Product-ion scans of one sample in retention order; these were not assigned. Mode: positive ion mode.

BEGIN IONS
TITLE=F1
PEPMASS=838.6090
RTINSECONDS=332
184.0732 13
561.5226 3
753.5250 10
755.5432 2
780.5534 100
838.6024 26
END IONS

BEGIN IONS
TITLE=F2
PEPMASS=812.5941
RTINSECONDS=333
184.0725 15
627.5276 3
754.5388 100
812.5937 39
END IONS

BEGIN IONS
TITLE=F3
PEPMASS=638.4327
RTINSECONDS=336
88.0762 3
88.1135 15
279.1123 3
335.1823 3
453.1220 4
509.1886 20
551.3177 4
565.2458 13
619.3192 2
621.3094 100
638.4245 95
END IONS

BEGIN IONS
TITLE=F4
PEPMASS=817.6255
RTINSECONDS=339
163.1112 3
179.1063 14
184.0729 21
217.1576 2
219.1734 88
235.1679 4
364.1878 10
470.2240 2
498.2956 2
526.2934 10
576.2758 6
582.3561 4
632.3358 8
660.4018 3
688.3941 26
730.5386 100
744.4552 37
758.5661 3
759.5665 13
800.5179 12
END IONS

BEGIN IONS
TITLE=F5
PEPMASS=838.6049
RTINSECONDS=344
184.0725 12
780.5527 100
838.6050 25
END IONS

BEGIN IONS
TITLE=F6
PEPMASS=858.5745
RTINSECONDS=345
178.1203 2
184.0724 14
185.0754 2
262.0508 2
544.3271 1
544.3488 1
580.5304 3
673.4539 1
673.4858 2
713.4971 2
756.5435 8
756.5762 2
757.5583 32
758.5650 16
759.5607 7
778.5218 1
784.5527 1
786.0359 1
800.5773 18
814.5198 2
828.5067 2
858.5812 100
END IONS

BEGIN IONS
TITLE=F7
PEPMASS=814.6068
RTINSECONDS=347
184.0730 12
756.5516 100
814.6011 20
END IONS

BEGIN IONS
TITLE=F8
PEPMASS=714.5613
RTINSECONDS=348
184.0724 33
502.5002 4
520.5046 2
542.4915 21
573.4862 28
666.4851 32
701.3322 2
703.5742 100
704.5836 3
714.5534 39
END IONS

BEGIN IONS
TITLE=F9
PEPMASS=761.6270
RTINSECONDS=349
184.0728 26
703.5757 100
761.6157 17
END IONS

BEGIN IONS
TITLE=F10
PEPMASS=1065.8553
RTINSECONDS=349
184.0730 15
542.4938 4
666.4883 13
703.5732 100
704.5628 3
704.5912 2
725.5562 60
1065.8464 43
END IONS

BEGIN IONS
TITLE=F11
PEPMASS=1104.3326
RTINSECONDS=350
184.0706 11
542.4897 5
666.4838 9
667.4904 3
703.5754 100
704.5793 9
725.5579 87
726.5325 3
726.5624 5
727.5648 3
743.4538 6
780.5385 2
780.5656 3
802.5387 15
963.6187 3
1104.3312 71
END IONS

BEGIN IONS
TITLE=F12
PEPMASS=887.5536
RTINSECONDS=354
184.0751 5
283.0208 8
285.0269 2
341.3073 5
627.5372 72
647.5093 3
744.5340 2
745.5420 18
746.4704 7
756.5435 4
756.5656 7
770.5003 6
802.5320 7
802.5684 3
805.5566 17
813.4076 3
827.4639 2
829.5358 2
829.5906 4
870.5599 2
870.6140 4
887.5519 100
END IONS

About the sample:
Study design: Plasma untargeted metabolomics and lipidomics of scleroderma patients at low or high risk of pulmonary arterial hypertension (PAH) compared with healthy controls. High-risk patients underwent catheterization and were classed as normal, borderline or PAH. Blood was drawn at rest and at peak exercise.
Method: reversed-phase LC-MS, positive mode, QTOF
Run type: pooled QC
Study: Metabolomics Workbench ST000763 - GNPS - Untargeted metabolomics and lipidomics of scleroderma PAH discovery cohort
